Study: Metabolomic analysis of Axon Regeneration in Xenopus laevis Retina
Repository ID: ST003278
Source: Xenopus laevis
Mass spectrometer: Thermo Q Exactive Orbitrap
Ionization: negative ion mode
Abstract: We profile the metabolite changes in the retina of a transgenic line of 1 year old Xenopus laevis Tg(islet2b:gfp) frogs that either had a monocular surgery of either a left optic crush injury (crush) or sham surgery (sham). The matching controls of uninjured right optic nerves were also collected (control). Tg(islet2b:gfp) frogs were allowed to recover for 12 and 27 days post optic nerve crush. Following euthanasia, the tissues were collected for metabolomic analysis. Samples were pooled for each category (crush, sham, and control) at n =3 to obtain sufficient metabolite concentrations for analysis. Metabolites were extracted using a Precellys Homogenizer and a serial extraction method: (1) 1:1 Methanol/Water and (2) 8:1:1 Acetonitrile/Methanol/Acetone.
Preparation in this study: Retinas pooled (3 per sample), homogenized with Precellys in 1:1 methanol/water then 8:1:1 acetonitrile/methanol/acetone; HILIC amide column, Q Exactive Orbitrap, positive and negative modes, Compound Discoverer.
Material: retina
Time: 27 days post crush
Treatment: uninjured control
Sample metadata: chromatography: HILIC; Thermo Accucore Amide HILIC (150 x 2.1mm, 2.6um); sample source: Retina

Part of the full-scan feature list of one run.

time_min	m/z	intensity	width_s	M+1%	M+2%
13.19	258.8192	6.1e3	9	-	-
13.19	421.2269	4.8e3	15	-	-
13.19	173.0843	4.6e3	12	-	-
13.19	182.0219	4.6e3	12	-	-
13.19	413.6503	4.1e3	12	-	-
13.19	264.9346	3.9e3	8	-	-
13.19	236.0959	3.9e3	10	-	-
13.19	146.9650	3.4e3	8	-	-
13.19	87.7147	3.4e3	8	-	-
13.26	257.8193	3.9e4	3	-	-
13.26	218.0931	3.2e4	4	-	-
13.26	193.8150	3.2e4	3	-	-
13.26	235.0835	2.5e4	4	-	-
13.26	158.8459	2.4e4	3	-	-
13.26	205.8392	2.3e4	4	-	-
13.26	219.8550	2.2e4	3	-	-
13.26	136.8621	2.2e4	4	-	-
13.26	207.8363	2.0e4	4	-	-
13.26	221.8521	2.0e4	3	-	-
13.26	258.0466	1.8e4	4	-	-
13.26	180.9724	1.5e4	5	-	-
13.26	127.0002	1.3e4	3	-	-
13.26	248.9605	1.1e4	4	-	-
13.26	128.9585	1.0e4	3	-	-
13.26	381.1602	8.3e3	4	-	-
13.26	209.8334	8.1e3	4	-	-
13.26	134.8935	6.8e3	6	-	-
13.26	214.1345	6.1e3	4	-	-
13.26	148.0064	5.7e3	4	-	-
13.26	186.1030	5.2e3	4	-	-
13.26	194.9881	4.3e3	4	-	-
13.26	789.3895	2.3e3	10	-	-
13.26	87.7130	2.1e3	7	-	-
13.27	92.0058	1.1e4	4	-	-
13.38	255.8221	4.4e4	6	-	-
13.38	134.8650	3.7e4	5	-	-
13.38	193.8150	3.0e4	6	-	-
13.38	219.8550	2.8e4	4	-	-
13.38	221.8521	2.5e4	6	-	-
13.38	136.8621	2.4e4	6	-	-
13.38	205.8392	2.4e4	6	-	-
13.38	180.9724	2.2e4	6	-	-
13.38	127.0002	1.9e4	5	-	-
13.38	441.6813	1.8e4	7	-	-
13.38	158.8458	1.7e4	4	-	-
13.38	259.8163	1.7e4	4	-	-
13.38	439.6843	1.6e4	6	-	-
13.38	136.8609	1.1e4	5	-	-
13.38	161.8415	1.1e4	4	-	-
13.38	248.9604	1.0e4	6	-	-
13.38	128.9585	9.6e3	6	-	-
13.38	223.8491	8.6e3	4	-	-
13.38	437.6874	8.2e3	7	-	-
13.38	209.8333	7.7e3	6	-	-
13.38	262.9762	7.7e3	4	-	-
13.38	163.8386	7.3e3	4	-	-
13.38	123.9010	7.2e3	4	-	-
13.38	129.9747	6.9e3	5	-	-
13.38	119.9459	6.2e3	4	-	-
13.38	162.8415	6.0e3	6	-	-
13.38	194.9882	6.0e3	6	-	-
13.38	189.8574	5.8e3	6	-	-
13.38	140.9118	5.1e3	4	-	-
13.38	138.8591	4.9e3	5	-	-
13.38	170.9434	4.7e3	6	-	-
13.38	421.2270	4.7e3	7	-	-
13.38	330.9637	4.6e3	6	-	-
13.38	190.9279	4.0e3	6	-	-
13.38	238.9315	3.6e3	8	-	-
13.38	471.7095	3.2e3	6	-	-
13.38	211.0647	3.2e3	6	-	-
13.38	196.9464	2.4e3	9	-	-
13.38	169.8732	2.2e3	9	-	-
13.41	82.9706	3.0e4	4	-	-
13.41	84.9499	2.8e4	4	-	-
13.41	92.0058	2.0e4	5	-	-
13.41	92.9268	1.4e4	4	-	-
13.41	119.0338	1.2e4	5	-	-
13.41	443.6784	8.3e3	8	-	-
13.41	94.9893	7.3e3	5	-	-
13.41	93.0067	6.9e3	5	-	-
13.41	166.8324	5.9e3	5	-	-
13.41	94.9238	5.8e3	5	-	-
13.41	107.9927	4.9e3	5	-	-
13.41	228.9938	4.2e3	5	-	-
13.41	411.6531	2.9e3	7	-	-
13.41	415.6471	2.2e3	8	-	-
13.48	136.8906	1.8e3	9	-	-
13.50	82.9528	2.8e4	4	-	-
13.50	134.8936	7.3e3	4	-	-
13.52	164.8354	3.8e4	8	-	-
13.52	257.8192	3.3e4	4	-	-
13.52	255.8221	3.1e4	4	-	-
13.52	219.8549	1.9e4	4	-	-
13.52	180.9723	1.8e4	4	-	-
13.52	221.8520	1.6e4	4	-	-
13.52	92.0058	1.5e4	4	-	-
13.52	119.0338	1.5e4	4	-	-
13.52	127.0002	1.0e4	4	-	-
13.52	248.9604	8.8e3	4	-	-
13.52	92.9267	8.5e3	4	-	-
13.52	158.8458	8.0e3	4	-	-
13.52	94.9238	6.2e3	7	-	-
13.52	93.0067	5.1e3	5	-	-
13.52	155.8732	4.5e3	8	-	-
13.52	119.9458	3.9e3	4	-	-
13.52	125.8987	2.5e3	10	-	-
13.59	255.8221	4.4e4	4	-	-
13.59	257.8192	3.9e4	4	-	-
13.59	82.9706	3.8e4	4	-	-
13.59	84.9499	3.7e4	4	-	-
13.59	134.8638	3.4e4	4	-	-
13.59	218.0932	2.7e4	4	-	-
13.59	219.8550	2.5e4	4	-	-
13.59	221.8521	2.1e4	5	-	-
13.59	205.8392	1.8e4	4	-	-
13.59	92.9268	1.8e4	4	-	-
13.59	207.8363	1.8e4	4	-	-
13.59	441.6814	1.8e4	8	-	-
13.59	439.6845	1.5e4	6	-	-
13.59	136.8621	1.4e4	4	-	-
13.59	119.0339	1.4e4	4	-	-
13.59	259.8163	1.3e4	7	-	-
13.59	128.9585	1.2e4	4	-	-
13.59	93.0067	1.1e4	4	-	-
13.59	158.8458	1.1e4	4	-	-
13.59	443.6785	1.1e4	6	-	-
13.59	223.8492	8.5e3	9	-	-
13.59	94.9893	8.3e3	7	-	-
13.59	161.8415	8.2e3	6	-	-
13.59	127.0002	7.5e3	8	-	-
13.59	248.9604	6.7e3	5	-	-
13.59	209.8334	6.6e3	5	-	-
13.59	107.9926	6.4e3	8	-	-
13.59	159.8443	5.2e3	7	-	-
13.59	166.8324	4.7e3	4	-	-
13.59	163.8386	4.2e3	9	-	-
13.59	140.9118	3.9e3	7	-	-
13.66	134.8638	1.6e4	4	-	-
13.66	134.8935	9.9e3	4	-	-
13.76	84.9499	4.2e4	3	-	-
13.76	173.0907	2.9e4	3	-	-
13.76	92.9268	1.9e4	4	-	-
13.76	128.9585	1.8e4	4	-	-
13.76	127.0002	1.7e4	4	-	-
13.76	140.9117	8.9e3	5	-	-
13.76	416.6084	2.9e3	5	-	-
13.81	439.6844	4.4e4	4	-	-
13.81	441.6813	4.2e4	4	-	-
13.81	248.9605	3.9e4	4	-	-
13.81	443.6785	3.0e4	3	-	-
13.81	381.1602	2.8e4	4	-	-
13.81	158.8458	2.7e4	4	-	-
13.81	161.8414	2.6e4	5	-	-
13.81	93.0067	2.5e4	6	-	-
13.81	209.8333	2.5e4	4	-	-
13.81	421.2269	2.3e4	6	-	-
13.81	223.8491	2.3e4	6	-	-
13.81	123.9010	2.3e4	6	-	-
13.81	94.9893	2.2e4	6	-	-
13.81	159.8442	2.1e4	5	-	-
13.81	136.8609	2.1e4	4	-	-
13.81	437.6873	2.0e4	3	-	-
13.81	129.9747	1.9e4	3	-	-
13.81	194.9881	1.8e4	6	-	-
13.81	107.9926	1.7e4	4	-	-
13.81	162.8416	1.7e4	5	-	-
13.81	116.0028	1.7e4	6	-	-
13.81	155.8732	1.6e4	6	-	-
13.81	286.0810	1.6e4	4	-	-
13.81	148.0064	1.3e4	5	-	-
13.81	119.9458	1.3e4	6	-	-
13.81	316.9479	1.3e4	6	-	-
13.81	203.7986	1.3e4	7	-	-
13.81	186.1030	1.2e4	6	-	-
13.81	262.9763	1.2e4	6	-	-
13.81	238.9315	1.2e4	3	-	-
13.81	200.1188	1.1e4	5	-	-
13.81	142.9088	1.0e4	5	-	-
13.81	113.9878	9.9e3	6	-	-
13.81	135.9700	9.8e3	7	-	-
13.81	158.9902	9.8e3	6	-	-
13.81	117.9999	9.3e3	6	-	-
13.81	116.9274	9.2e3	5	-	-
13.81	118.9296	8.6e3	7	-	-
13.81	138.8591	8.4e3	4	-	-
13.81	196.9465	8.4e3	6	-	-
13.81	188.8969	8.3e3	6	-	-
13.81	182.0219	7.8e3	5	-	-
13.81	177.8441	7.2e3	3	-	-
13.81	179.9020	6.8e3	3	-	-
13.81	411.6532	6.7e3	10	-	-
13.81	236.0958	6.6e3	5	-	-
13.81	250.1117	6.2e3	10	-	-
13.81	222.0801	6.2e3	5	-	-
13.81	167.9309	6.1e3	6	-	-
13.81	190.8939	5.5e3	9	-	-
13.81	228.9938	5.4e3	7	-	-
13.81	173.0843	5.1e3	7	-	-
13.81	162.9019	5.1e3	7	-	-
13.81	153.8677	4.5e3	6	-	-
13.81	155.8648	4.3e3	8	-	-
13.81	212.9788	4.1e3	7	-	-
13.81	166.9147	3.8e3	5	-	-
13.81	182.9880	3.2e3	8	-	-
13.81	162.9815	2.9e3	7	-	-
13.81	230.0070	2.0e3	10	-	-
13.81	789.3820	2.0e3	15	-	-
13.81	211.9730	1.8e3	15	-	-
13.81	87.7081	1.7e3	19	-	-
13.90	134.8936	8.9e3	5	-	-
13.90	153.8676	3.1e3	4	-	-
13.97	102.9555	7.1e3	5	-	-
13.97	128.9584	5.2e3	3	-	-
13.99	82.9706	3.2e4	3	-	-
13.99	92.0058	2.2e4	5	-	-
13.99	92.9268	1.8e4	5	-	-
13.99	94.9238	1.0e4	3	-	-
13.99	107.9926	4.9e3	4	-	-
13.99	189.8575	2.0e3	6	-	-
14.01	164.8353	4.5e4	5	-	-
14.01	256.0495	3.8e4	4	-	-
14.01	180.9724	3.2e4	4	-	-
14.01	136.8621	3.1e4	4	-	-
14.01	205.8392	3.0e4	5	-	-
14.01	221.8521	2.7e4	4	-	-
14.01	127.0002	2.2e4	4	-	-
14.01	259.8163	2.2e4	4	-	-
14.01	248.9605	1.9e4	4	-	-
14.01	439.6844	1.8e4	4	-	-
14.01	119.0339	1.7e4	4	-	-
14.01	441.6814	1.6e4	4	-	-
14.01	258.0466	1.4e4	4	-	-
14.01	123.9010	1.4e4	4	-	-
14.01	136.8609	1.3e4	4	-	-
14.01	161.8414	1.2e4	4	-	-
14.01	421.2270	1.0e4	4	-	-
14.01	209.8333	9.6e3	9	-	-
14.01	443.6783	9.2e3	8	-	-
14.01	140.9118	9.2e3	4	-	-
14.01	158.8458	8.5e3	7	-	-
14.01	129.9747	8.3e3	4	-	-
14.01	223.8491	7.7e3	3	-	-
14.01	164.8383	7.5e3	6	-	-
14.01	316.9480	7.4e3	4	-	-
14.01	437.6874	7.3e3	4	-	-
14.01	262.9762	7.1e3	4	-	-
14.01	469.7125	6.4e3	7	-	-
14.01	186.1030	6.2e3	4	-	-
14.01	194.9881	6.0e3	7	-	-
14.01	135.9700	5.7e3	4	-	-
14.01	138.8591	5.4e3	7	-	-
14.01	163.8385	5.3e3	8	-	-
14.01	214.1346	5.1e3	5	-	-
14.01	167.9310	4.3e3	9	-	-
14.01	166.8324	4.3e3	7	-	-
14.01	125.8981	4.2e3	8	-	-
14.01	170.8701	3.7e3	5	-	-
14.01	167.8359	3.5e3	4	-	-
14.01	152.8828	3.4e3	6	-	-
14.01	298.9431	2.2e3	5	-	-
14.01	221.0526	2.2e3	6	-	-
14.01	265.8511	2.0e3	6	-	-
14.01	172.8671	1.9e3	8	-	-
14.01	279.8666	1.8e3	6	-	-
14.01	189.9309	1.7e3	6	-	-
14.06	82.9706	4.2e4	4	-	-
14.06	84.9499	3.5e4	4	-	-
14.06	92.0058	2.5e4	4	-	-
14.06	92.9268	1.8e4	4	-	-
14.06	94.9238	1.3e4	4	-	-
14.06	93.0067	9.9e3	4	-	-
14.06	94.9893	8.4e3	5	-	-
14.06	107.9926	7.2e3	6	-	-
14.06	118.9296	3.4e3	7	-	-
14.06	157.8715	2.7e3	8	-	-
14.06	256.9941	2.4e3	8	-	-
14.06	179.9020	2.3e3	12	-	-
14.06	278.0731	2.2e3	12	-	-
14.06	70.9447	2.1e3	7	-	-
14.08	193.8150	3.9e4	4	-	-
14.08	221.8521	3.2e4	4	-	-
14.08	219.8550	3.2e4	4	-	-
14.08	207.8363	3.1e4	4	-	-
14.08	205.8392	3.0e4	4	-	-
14.08	439.6844	1.3e4	4	-	-
14.08	159.8443	1.1e4	4	-	-
14.08	223.8492	1.1e4	4	-	-
14.08	421.2269	1.0e4	4	-	-
14.08	200.8049	8.7e3	4	-	-
14.08	381.1603	8.7e3	3	-	-
14.08	116.9274	7.7e3	4	-	-
14.08	119.9459	7.7e3	4	-	-
14.08	155.8732	6.7e3	3	-	-
14.08	148.0064	6.7e3	4	-	-
14.08	182.0219	4.5e3	5	-	-
14.08	177.8441	4.3e3	8	-	-
14.08	257.0529	3.7e3	4	-	-
14.08	199.0349	3.3e3	3	-	-
14.16	205.8392	4.6e4	4	-	-
14.16	221.8521	3.7e4	4	-	-
14.16	136.8621	3.7e4	4	-	-
14.16	84.9499	3.6e4	7	-	-
14.16	180.9724	3.5e4	4	-	-
14.16	259.8164	3.4e4	5	-	-
14.16	439.6845	3.0e4	5	-	-
14.16	441.6814	2.9e4	4	-	-
14.16	161.8414	2.5e4	4	-	-
14.16	102.9556	2.2e4	4	-	-
14.16	123.9010	2.1e4	4	-	-
14.16	128.9585	2.1e4	4	-	-
14.16	159.8443	2.0e4	4	-	-
14.16	443.6786	1.6e4	4	-	-
14.16	437.6877	1.6e4	4	-	-
14.16	209.8334	1.4e4	4	-	-
14.16	381.1603	1.4e4	4	-	-
14.16	158.8459	1.4e4	6	-	-
14.16	286.0812	1.0e4	4	-	-
14.16	135.9700	7.0e3	5	-	-
14.16	253.8268	6.9e3	7	-	-
14.16	155.8733	6.6e3	4	-	-
14.16	182.0219	6.1e3	4	-	-
14.16	222.0800	5.2e3	5	-	-
14.16	105.0178	5.1e3	7	-	-
14.16	171.8702	4.5e3	9	-	-
14.16	87.7113	2.5e3	26	-	-
14.16	126.9793	2.4e3	17	-	-
14.16	416.6085	2.4e3	13	-	-
14.16	91.8758	1.8e3	21	-	-
14.20	789.4083	1.8e3	12	-	-
14.21	82.9706	4.3e4	7	-	-
14.21	92.9268	2.5e4	6	-	-
14.21	94.9893	9.1e3	7	-	-
14.21	96.9863	3.3e3	9	-	-
14.21	789.3764	2.7e3	6	-	-
14.21	91.0003	1.9e3	10	-	-
14.23	94.9238	1.7e4	6	-	-
14.23	194.9881	9.0e3	4	-	-
14.23	91.0009	6.2e3	12	-	-
14.25	119.0339	3.1e4	6	-	-
14.25	223.8492	1.8e4	5	-	-
14.25	148.0064	1.4e4	5	-	-
14.25	280.0701	7.5e3	7	-	-
14.25	169.8328	6.0e3	8	-	-
14.25	137.0081	6.0e3	13	-	-
14.25	197.0379	5.9e3	9	-	-
14.25	325.1845	4.9e3	10	-	-
14.25	413.6499	4.6e3	8	-	-
14.25	217.8597	4.5e3	7	-	-
14.25	264.9346	4.4e3	9	-	-
14.25	150.9407	3.8e3	14	-	-
14.25	88.0027	3.4e3	14	-	-
14.25	172.9405	3.0e3	9	-	-
14.25	87.7098	2.8e3	6	-	-
14.25	398.9511	2.8e3	6	-	-
14.25	298.0965	2.6e3	7	-	-
14.25	87.7137	2.3e3	7	-	-
14.27	136.8621	4.6e4	4	-	-
14.27	441.6813	4.2e4	4	-	-
14.27	439.6843	4.0e4	4	-	-
14.27	180.9724	3.2e4	4	-	-
14.27	161.8414	3.1e4	4	-	-
14.27	443.6784	2.6e4	4	-	-
14.27	159.8443	2.5e4	4	-	-
14.27	128.9585	2.5e4	5	-	-
14.27	123.9009	2.4e4	3	-	-
14.27	248.9604	2.2e4	6	-	-
14.27	381.1603	2.0e4	5	20	30
14.27	127.0002	2.0e4	5	-	-
14.27	421.2270	1.9e4	5	26	-
14.27	437.6874	1.7e4	4	-	-
14.27	136.8609	1.7e4	4	-	-
14.27	140.9118	1.6e4	5	-	-
14.27	209.8334	1.6e4	5	-	-
14.27	164.8385	1.6e4	3	-	-
14.27	119.9458	1.4e4	5	-	-
14.27	158.8458	1.4e4	4	-	-
14.27	116.9274	1.3e4	4	-	-
14.27	135.9700	1.3e4	4	-	-
14.27	469.7126	1.2e4	6	-	-
14.27	129.9747	1.2e4	3	-	-
14.27	125.8992	1.2e4	4	-	-
14.27	163.8384	1.1e4	4	-	-
14.27	467.7155	1.0e4	6	-	-
14.27	186.1030	1.0e4	6	-	-
14.27	182.0219	1.0e4	4	-	-
14.27	142.9088	1.0e4	4	-	-
14.27	155.8732	1.0e4	5	-	-
14.27	200.1188	9.9e3	5	-	-
14.27	258.8191	9.8e3	7	-	-
14.27	177.8441	9.6e3	5	-	-
14.27	253.8268	9.4e3	6	-	-
14.27	445.6754	9.4e3	4	-	-
14.27	144.9225	9.1e3	5	-	-
14.27	170.9435	9.0e3	6	-	-
14.27	167.8359	8.8e3	6	-	-
14.27	262.9763	8.7e3	7	-	-
14.27	256.8219	8.5e3	3	-	-
14.27	316.9480	8.3e3	4	-	-
14.27	214.1346	8.2e3	5	-	-
